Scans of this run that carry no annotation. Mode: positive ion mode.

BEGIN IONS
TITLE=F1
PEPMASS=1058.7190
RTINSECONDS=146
487.282 28
524.370 242
546.351 161
1047.734 999
1048.739 26
1058.721 921
END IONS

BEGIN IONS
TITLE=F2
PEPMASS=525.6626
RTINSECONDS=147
60.083 24
86.098 73
87.100 24
104.108 321
105.111 121
125.000 112
166.062 37
184.073 999
185.076 499
258.110 52
259.113 25
341.305 35
342.308 135
448.289 56
507.363 949
523.691 108
END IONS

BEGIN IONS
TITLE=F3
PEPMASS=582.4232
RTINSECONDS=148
104.108 38
184.073 155
506.360 122
524.370 999
582.423 99
END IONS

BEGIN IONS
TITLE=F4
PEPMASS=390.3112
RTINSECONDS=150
55.058 28
69.072 36
81.071 49
83.087 28
95.087 92
97.102 47
109.102 48
111.082 26
114.091 26
116.968 75
117.972 54
119.087 33
121.100 29
123.118 34
135.114 57
147.117 60
149.133 27
151.149 36
153.124 27
161.135 32
195.037 254
196.040 219
198.183 41
223.206 29
301.288 206
319.298 590
330.212 32
336.325 999
337.310 71
349.044 34
349.176 71
354.339 181
355.286 45
372.057 72
372.305 130
390.312 999
END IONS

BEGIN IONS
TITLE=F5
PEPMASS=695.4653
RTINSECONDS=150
104.106 71
184.073 29
217.016 40
262.081 28
412.203 24
487.291 26
506.284 44
523.251 48
523.748 27
523.786 71
546.349 36
547.347 27
553.876 37
554.292 44
554.334 999
562.324 112
580.517 45
580.545 281
605.193 144
635.244 59
636.355 24
661.210 42
664.264 36
695.460 524
END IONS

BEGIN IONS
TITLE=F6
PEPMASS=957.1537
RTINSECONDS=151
104.105 147
341.303 222
487.280 181
502.768 204
502.785 46
503.268 290
524.380 632
525.369 161
533.314 197
533.812 319
546.359 487
572.386 84
614.291 58
616.180 823
617.184 219
674.431 175
674.526 91
674.931 214
675.219 183
701.444 93
754.911 97
755.923 129
815.944 352
815.985 654
816.016 335
816.047 117
844.605 136
905.437 106
957.146 999
END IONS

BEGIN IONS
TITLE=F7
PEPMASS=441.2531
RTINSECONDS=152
321.210 999
339.220 299
381.229 180
END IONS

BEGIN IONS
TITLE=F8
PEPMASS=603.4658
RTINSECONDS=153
321.209 999
339.220 236
483.211 38
543.214 27
603.462 621
END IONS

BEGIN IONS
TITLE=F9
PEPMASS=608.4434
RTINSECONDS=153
184.073 102
532.378 53
550.385 999
608.436 112
END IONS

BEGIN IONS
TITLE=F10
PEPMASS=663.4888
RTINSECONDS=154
321.210 953
339.220 317
381.232 63
603.464 999
END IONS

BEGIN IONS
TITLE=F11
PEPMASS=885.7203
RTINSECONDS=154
321.211 407
339.220 126
603.277 20
603.466 999
764.461 58
825.485 27
825.520 56
885.723 217
END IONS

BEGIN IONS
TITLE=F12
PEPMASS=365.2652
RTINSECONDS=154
59.060 12
81.072 10
109.102 18
149.018 9
195.033 8
203.053 21
303.216 15
305.139 11
305.233 396
305.276 8
307.233 16
307.270 24
321.223 8
323.243 199
323.270 8
341.259 8
348.182 19
348.263 20
365.265 999
END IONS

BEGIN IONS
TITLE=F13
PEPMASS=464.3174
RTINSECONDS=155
125.096 22
195.038 78
223.061 36
237.079 32
310.307 21
343.020 57
343.042 29
393.315 31
403.214 169
404.216 999
422.226 132
423.194 57
429.081 55
429.114 25
429.443 33
431.079 41
447.103 42
447.119 69
447.231 42
447.260 42
464.316 265
END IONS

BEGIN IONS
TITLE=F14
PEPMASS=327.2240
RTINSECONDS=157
59.062 20
77.041 24
98.983 33
123.117 8
137.129 7
146.918 14
151.052 6
152.061 79
152.153 5
153.070 53
168.059 23
171.080 9
174.991 15
189.167 8
215.026 102
223.027 18
224.976 22
227.086 8
228.105 8
229.099 13
233.036 52
251.007 18
251.045 41
251.061 8
266.991 22
291.053 10
309.069 10
309.214 10
310.284 20
327.228 999
END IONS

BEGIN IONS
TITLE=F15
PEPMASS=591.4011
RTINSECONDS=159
59.063 101
116.965 24
195.036 149
237.083 34
260.980 30
277.060 34
295.063 46
295.194 35
309.006 51
369.230 39
397.144 22
397.226 23
397.321 29
427.002 56
427.291 30
429.246 50
437.180 58
437.208 31
445.010 32
445.035 25
455.204 62
457.193 97
457.207 58
471.228 44
475.208 25
485.214 119
487.212 84
511.242 174
529.237 25
531.154 27
531.235 275
531.405 27
533.299 550
533.348 999
556.352 62
591.400 619
END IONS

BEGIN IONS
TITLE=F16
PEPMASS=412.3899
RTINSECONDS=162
57.068 27
59.063 828
60.065 30
69.071 40
109.100 47
113.057 19
123.080 20
165.166 31
217.016 385
218.022 336
232.979 55
293.001 31
353.297 113
377.341 212
395.260 84
395.357 267
395.385 24
412.390 999
END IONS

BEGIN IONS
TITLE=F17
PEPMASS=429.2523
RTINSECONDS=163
173.012 27
195.028 32
195.036 29
239.793 32
295.195 975
309.039 36
309.207 255
313.204 262
327.217 193
331.224 66
369.230 316
371.058 142
387.231 20
387.277 30
429.248 999
END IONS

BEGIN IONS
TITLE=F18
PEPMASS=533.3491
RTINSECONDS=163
59.062 108
59.070 45
116.967 46
119.086 23
195.034 172
237.080 50
295.195 74
309.213 208
315.224 19
337.206 59
339.180 119
347.236 20
347.252 20
387.219 63
417.185 22
429.238 44
429.258 111
429.295 22
441.990 339
451.257 68
459.196 173
472.978 385
473.184 70
473.207 219
473.228 194
474.300 47
474.317 58
531.657 74
533.351 999
END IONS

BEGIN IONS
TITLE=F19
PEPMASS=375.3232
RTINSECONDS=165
59.061 10
69.072 11
81.072 13
83.086 12
93.073 9
95.087 18
96.089 9
107.087 7
109.103 13
121.098 8
122.102 19
135.117 20
137.134 10
150.136 19
166.161 8
191.184 7
195.037 9
216.946 14
217.015 17
247.237 24
248.246 70
248.269 10
256.961 25
265.253 46
266.253 195
274.976 11
284.265 16
301.210 23
314.985 101
315.227 81
339.279 8
340.294 342
358.304 293
375.323 999
END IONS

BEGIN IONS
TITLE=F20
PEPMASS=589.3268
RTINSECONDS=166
59.062 138
195.038 158
201.045 356
217.020 52
219.053 72
237.081 21
259.063 41
393.797 40
395.073 999
395.103 34
395.244 57
425.192 21
443.210 53
443.220 21
471.201 44
485.197 56
487.195 45
515.229 34
529.202 54
529.211 23
545.228 95
589.319 489
END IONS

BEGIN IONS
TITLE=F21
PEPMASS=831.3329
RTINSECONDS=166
134.978 22
184.073 25
195.035 800
208.959 54
474.811 41
618.988 70
619.010 162
771.331 52
813.040 53
831.327 999
END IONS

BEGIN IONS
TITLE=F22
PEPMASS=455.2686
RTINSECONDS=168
321.210 999
339.221 206
395.247 212
455.268 631
END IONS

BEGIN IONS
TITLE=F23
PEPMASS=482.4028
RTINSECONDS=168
59.064 29
89.063 168
119.085 28
133.087 189
177.112 25
223.063 57
225.070 86
239.149 118
283.175 999
321.206 137
321.233 23
341.306 176
341.320 24
429.382 79
441.234 80
447.406 81
462.266 82
462.286 55
465.359 82
465.392 179
END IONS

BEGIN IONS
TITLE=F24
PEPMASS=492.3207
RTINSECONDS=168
57.074 23
251.046 244
307.110 296
322.212 43
363.169 898
383.043 23
411.088 24
411.097 60
415.205 85
415.224 36
419.236 378
475.291 999
476.704 52
492.314 168
END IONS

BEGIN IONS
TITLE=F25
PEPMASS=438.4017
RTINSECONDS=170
59.063 116
89.062 146
133.087 122
136.117 49
137.136 49
151.092 121
239.148 414
379.282 135
379.318 109
385.345 55
403.369 169
421.361 999
438.398 620
END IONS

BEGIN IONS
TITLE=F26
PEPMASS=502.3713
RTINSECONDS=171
75.055 118
111.083 143
382.241 398
442.301 999
467.254 587
467.339 587
485.341 449
485.421 449
END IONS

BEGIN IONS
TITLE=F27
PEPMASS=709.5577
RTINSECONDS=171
353.262 999
379.283 407
379.306 67
515.248 108
589.255 140
589.287 115
649.284 87
709.559 95
END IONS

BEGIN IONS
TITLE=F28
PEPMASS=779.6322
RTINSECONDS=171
59.062 89
195.035 9
321.211 17
395.249 6
395.264 25
423.167 10
423.187 6
423.261 48
423.284 32
659.487 48
717.248 34
719.477 71
719.508 91
743.563 264
759.535 34
779.632 999
END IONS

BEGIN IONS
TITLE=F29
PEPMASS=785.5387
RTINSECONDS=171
321.208 45
387.261 66
387.752 132
395.250 100
403.206 34
415.495 68
429.226 327
429.257 78
429.298 464
455.265 132
455.292 54
477.241 55
565.893 80
565.913 40
566.407 180
577.397 161
607.400 62
633.479 21
651.459 225
651.501 64
723.250 45
725.499 325
735.587 68
744.524 23
754.555 69
755.505 23
785.542 999
END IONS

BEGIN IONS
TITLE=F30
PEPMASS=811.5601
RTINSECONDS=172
321.209 332
339.221 98
395.247 284
455.268 999
617.179 40
659.493 129
677.502 38
751.535 193
811.560 783
END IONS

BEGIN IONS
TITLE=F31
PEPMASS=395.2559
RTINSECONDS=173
59.064 25
158.996 21
201.044 217
219.058 61
292.999 106
294.001 42
321.211 911
339.210 144
339.232 61
377.224 64
381.265 48
395.254 999
END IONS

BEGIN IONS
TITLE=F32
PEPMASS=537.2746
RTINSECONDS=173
180.973 31
195.033 25
213.003 57
213.012 22
281.047 20
379.275 46
379.288 38
403.214 459
417.237 81
477.249 999
520.128 21
537.273 260
END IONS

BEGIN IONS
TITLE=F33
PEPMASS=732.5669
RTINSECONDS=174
151.148 23
184.073 146
244.155 113
247.239 89
248.241 57
248.253 22
249.252 63
265.251 162
266.259 177
267.257 106
283.262 83
283.277 24
284.253 47
284.271 47
321.205 50
339.217 86
339.287 314
340.292 444
341.296 268
347.015 26
357.300 546
358.303 999
359.308 600
363.302 45
374.324 195
375.331 258
376.274 986
376.337 295
413.266 38
538.217 65
538.381 337
554.415 513
612.251 122
612.270 52
672.275 201
732.560 125
END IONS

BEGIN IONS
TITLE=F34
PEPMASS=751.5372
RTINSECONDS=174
321.209 509
339.219 161
379.277 35
395.075 41
395.253 635
413.256 87
455.254 28
631.220 13
659.491 634
659.547 33
677.502 211
677.558 14
691.272 20
691.497 20
691.523 100
751.537 999
END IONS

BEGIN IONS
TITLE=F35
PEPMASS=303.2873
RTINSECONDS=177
57.074 287
59.063 211
59.072 74
69.069 80
85.106 30
89.061 206
107.073 551
109.080 101
133.064 37
138.967 999
138.980 323
149.131 197
165.088 83
173.130 127
175.148 85
181.015 87
182.977 153
199.034 319
242.967 302
285.135 55
285.249 164
286.171 218
286.243 219
303.287 604
END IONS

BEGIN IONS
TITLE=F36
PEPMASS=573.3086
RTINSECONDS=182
195.036 81
217.017 999
379.281 202
553.240 75
573.311 309
END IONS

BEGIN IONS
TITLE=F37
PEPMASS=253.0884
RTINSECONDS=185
59.063 491
88.939 35
114.953 31
116.968 900
134.980 75
152.988 31
195.035 999
253.088 161
END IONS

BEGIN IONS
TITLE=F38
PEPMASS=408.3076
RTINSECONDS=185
81.019 144
94.027 48
136.076 44
149.024 31
150.088 33
164.104 43
167.032 27
178.119 90
192.135 65
206.152 102
220.166 103
221.173 651
222.184 67
236.161 52
248.167 59
249.167 49
250.177 999
266.172 373
362.302 209
391.330 73
406.291 191
408.305 851
END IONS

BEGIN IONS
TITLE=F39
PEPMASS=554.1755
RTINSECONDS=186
73.048 30
207.032 72
223.064 266
225.042 29
266.999 174
268.976 24
281.051 234
285.011 47
297.083 39
299.061 46
341.020 39
353.928 21
355.070 720
371.102 999
429.090 29
519.133 34
537.152 68
554.174 160
END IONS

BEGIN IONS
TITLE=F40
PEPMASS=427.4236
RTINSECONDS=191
57.072 31
59.062 493
82.945 38
83.089 88
111.116 29
116.968 30
137.127 65
175.038 61
175.048 219
195.033 90
217.009 61
232.982 98
232.996 635
293.227 94
307.246 999
324.325 207
325.251 265
325.267 294
343.262 102
349.349 77
361.288 79
367.275 458
367.306 115
371.211 133
371.230 186
385.270 54
386.234 172
392.319 109
392.351 164
392.383 55
409.280 195
409.335 28
409.409 84
410.300 28
410.369 28
427.424 380
END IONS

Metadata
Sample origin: Mus musculus
Run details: method: positive ion mode; material: Plasma; health: diabetic; genotype: db/db diabetic
Data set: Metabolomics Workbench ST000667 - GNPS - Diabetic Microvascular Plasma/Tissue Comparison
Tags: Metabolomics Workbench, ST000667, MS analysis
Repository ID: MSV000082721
